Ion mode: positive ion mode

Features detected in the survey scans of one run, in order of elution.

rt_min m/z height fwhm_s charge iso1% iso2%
17.30 642.600 1.1e2 6 - - -
17.30 510.503 1.0e2 10 - - -
17.30 553.554 1.0e2 3 - - -
17.30 728.705 8.3e1 8 - - -
17.30 498.499 7.4e1 10 - - -
17.30 518.472 5.6e1 6 - - -
17.30 401.930 4.0e1 4 - - -
17.30 450.405 3.7e1 4 - - -
17.30 796.758 3.0e1 3 - - -
17.31 603.555 1.1e2 4 - - -
17.31 643.593 1.1e2 3 - - -
17.31 115.088 9.7e1 18 - - -
17.31 572.534 8.5e1 10 - - -
17.31 701.663 7.2e1 8 - - -
17.31 494.466 7.1e1 2 - - -
17.31 537.915 3.8e1 4 - - -
17.31 782.727 2.5e1 6 - - -
17.32 700.656 9.1e1 6 - - -
17.32 569.581 7.9e1 5 - - -
17.32 469.922 5.6e1 7 - - -
17.33 567.571 1.1e2 7 - - -
17.33 542.545 7.2e1 4 - - -
17.33 525.518 6.9e1 4 - - -
17.33 480.461 6.2e1 7 - - -
17.33 809.868 4.3e1 5 - - -
17.34 577.556 1.2e2 3 - - -
17.34 670.631 1.0e2 13 - - -
17.34 512.521 9.8e1 10 - - -
17.34 508.486 9.2e1 8 - - -
17.34 136.024 2.4e1 5 - - -
17.34 575.525 9.6e1 8 - - -
17.34 685.646 8.7e1 7 - - -
17.34 413.256 6.1e1 4 - - -
17.34 521.473 4.4e1 4 - - -
17.35 625.632 1.2e2 9 - - -
17.35 603.565 1.1e2 7 - - -
17.35 597.603 1.0e2 4 - - -
17.35 667.677 8.8e1 5 - - -
17.35 641.580 7.4e1 3 - - -
17.35 393.307 4.4e1 3 - - -
17.36 362.930 1.1e2 7 - - -
17.36 546.503 9.4e1 7 - - -
17.36 679.686 9.0e1 8 - - -
17.36 547.502 7.2e1 5 - - -
17.36 758.753 6.4e1 4 - - -
17.36 519.476 4.2e1 3 - - -
17.36 938.780 2.8e1 5 - - -
17.37 669.609 8.0e1 4 - - -
17.37 744.722 6.8e1 3 - - -
17.37 504.454 5.4e1 6 - - -
17.37 468.450 3.8e1 10 - - -
17.37 635.873 2.0e1 5 - - -
17.38 770.850 1.0e2 4 - - -
17.38 573.504 6.4e1 8 - - -
17.38 497.490 4.4e1 7 - - -
17.38 186.152 2.9e1 6 - - -
17.38 449.370 2.5e1 4 - - -
17.39 406.334 5.7e1 4 - - -
17.39 665.659 1.1e2 4 - - -
17.39 614.568 1.1e2 6 - - -
17.39 601.531 8.0e1 3 - - -
17.39 682.605 7.8e1 4 - - -
17.39 740.699 5.4e1 5 - - -
17.39 723.605 4.4e1 5 - - -
17.39 747.745 3.6e1 4 - - -
17.40 561.519 9.6e1 9 - - -
17.40 634.884 8.8e1 12 - - -
17.40 535.500 6.5e1 5 - - -
17.40 478.445 4.4e1 5 - - -
17.41 510.492 8.1e1 4 - - -
17.41 530.443 2.9e1 4 - - -
17.42 560.514 1.1e2 11 - - -
17.42 699.650 7.8e1 10 - - -
17.42 514.538 4.7e1 7 - - -
17.42 784.781 3.5e1 5 - - -
17.42 149.939 2.7e1 4 - - -
17.42 103.957 2.4e1 6 - - -
17.43 675.637 1.1e2 3 - - -
17.43 706.716 1.1e2 4 - - -
17.43 539.527 1.0e2 7 - - -
17.43 684.627 9.3e1 7 - - -
17.43 710.675 8.0e1 4 - - -
17.43 508.495 8.0e1 8 - - -
17.43 736.743 6.8e1 5 - - -
17.44 526.525 1.1e2 8 - - -
17.44 265.968 1.0e2 10 - - -
17.44 729.666 6.9e1 3 - - -
17.44 718.693 6.8e1 5 - - -
17.44 492.454 5.9e1 5 - - -
17.44 764.759 4.1e1 5 - - -
17.44 454.432 2.9e1 5 - - -
17.45 700.671 1.1e2 5 - - -
17.45 572.507 9.8e1 4 - - -
17.45 809.847 4.2e1 5 - - -
17.45 654.642 1.1e2 5 - - -
17.45 629.576 1.0e2 10 - - -
17.45 687.661 9.6e1 8 - - -
17.45 532.477 7.5e1 6 - - -
17.45 598.530 6.9e1 6 - - -
17.45 570.476 5.2e1 4 - - -
17.45 754.713 4.1e1 4 - - -
17.45 486.518 3.2e1 4 - - -
17.45 803.764 2.9e1 3 - - -
17.45 974.785 2.8e1 4 - - -
17.46 732.717 7.3e1 8 - - -
17.46 498.506 7.0e1 6 - - -
17.46 737.692 5.1e1 4 - - -
17.46 503.424 3.0e1 11 - - -
17.46 787.772 2.9e1 5 - - -
17.46 147.933 2.8e1 11 - - -
17.46 435.355 2.8e1 7 - - -
17.46 870.753 2.7e1 7 - - -
17.47 522.505 1.1e2 9 - - -
17.47 115.089 9.7e1 18 - - -
17.47 700.682 9.3e1 5 - - -
17.47 685.446 7.5e1 4 - - -
17.47 727.654 5.5e1 2 - - -
17.47 541.431 2.2e1 3 - - -
17.48 601.544 1.1e2 4 - - -
17.48 706.708 1.1e2 10 - - -
17.48 770.840 8.9e1 6 - - -
17.48 634.895 7.5e1 4 - - -
17.48 480.458 6.1e1 5 - - -
17.48 504.446 5.6e1 7 - - -
17.48 484.487 5.4e1 3 - - -
17.48 711.644 5.0e1 3 - - -
17.48 468.456 4.7e1 4 - - -
17.49 614.560 1.1e2 7 - - -
17.49 498.910 1.0e2 19 - - -
17.49 721.668 7.1e1 10 - - -
17.49 530.469 4.6e1 7 - - -
17.49 490.439 3.1e1 6 - - -
17.49 470.474 2.9e1 6 - - -
17.50 679.673 9.7e1 4 - - -
17.50 546.498 9.1e1 3 - - -
17.50 520.483 9.0e1 8 - - -
17.50 469.928 5.8e1 6 - - -
17.50 656.618 1.2e2 18 - - -
17.50 603.572 1.1e2 5 - - -
17.50 589.539 1.0e2 11 - - -
17.50 575.527 9.5e1 13 - - -
17.50 586.534 9.3e1 10 - - -
17.50 671.621 9.2e1 3 - - -
17.50 549.518 8.5e1 12 - - -
17.50 744.720 5.3e1 6 - - -
17.51 665.661 1.1e2 5 - - -
17.51 614.573 1.1e2 4 - - -
17.51 537.517 8.7e1 12 - - -
17.51 728.707 7.9e1 6 - - -
17.51 521.484 6.6e1 3 - - -
17.51 464.425 3.9e1 4 - - -
17.51 486.256 2.7e1 4 - - -
17.52 724.688 6.0e1 5 - - -
17.52 477.412 3.1e1 6 - - -
17.52 479.441 2.7e1 4 - - -
17.53 510.505 1.0e2 13 - - -
17.53 583.583 9.6e1 4 - - -
17.53 687.635 9.5e1 5 - - -
17.53 533.482 7.6e1 6 - - -
17.53 559.498 7.0e1 11 - - -
17.53 494.462 6.5e1 5 - - -
17.53 129.992 4.6e1 10 - - -
17.53 766.732 4.1e1 8 - - -
17.53 513.407 3.8e1 2 - - -
17.53 750.617 3.1e1 5 - - -
17.53 743.700 2.8e1 5 - - -
17.54 563.532 1.1e2 4 - - -
17.54 686.651 1.1e2 5 - - -
17.54 639.653 8.4e1 6 - - -
17.55 565.547 1.2e2 8 - - -
17.55 541.534 8.2e1 4 - - -
17.55 714.701 7.6e1 6 - - -
17.55 697.642 7.1e1 7 - - -
17.55 726.699 6.2e1 3 - - -
17.55 406.341 5.7e1 4 - - -
17.55 729.694 5.1e1 6 - - -
17.55 938.791 3.7e1 4 - - -
17.55 773.776 3.2e1 5 - - -
17.56 265.970 1.1e2 9 - - -
17.56 659.631 1.1e2 3 - - -
17.56 512.518 9.0e1 4 - - -
17.56 711.676 6.4e1 4 - - -
17.56 441.317 2.6e1 2 - - -
17.56 680.700 1.0e2 5 - - -
17.56 508.487 9.5e1 7 - - -
17.56 520.475 8.2e1 3 - - -
17.56 547.499 7.0e1 8 - - -
17.56 532.489 6.8e1 4 - - -
17.56 491.427 3.3e1 5 - - -
17.56 149.938 2.1e1 5 - - -
17.57 561.518 8.1e1 3 - - -
17.57 719.680 6.9e1 3 - - -
17.57 750.767 5.6e1 5 - - -
17.58 678.696 1.2e2 3 - - -
17.58 617.578 1.1e2 7 - - -
17.58 551.538 9.6e1 7 - - -
17.58 585.511 5.5e1 5 - - -
17.58 758.748 5.1e1 5 - - -
17.58 877.842 3.4e1 5 - - -
17.59 645.615 1.1e2 6 - - -
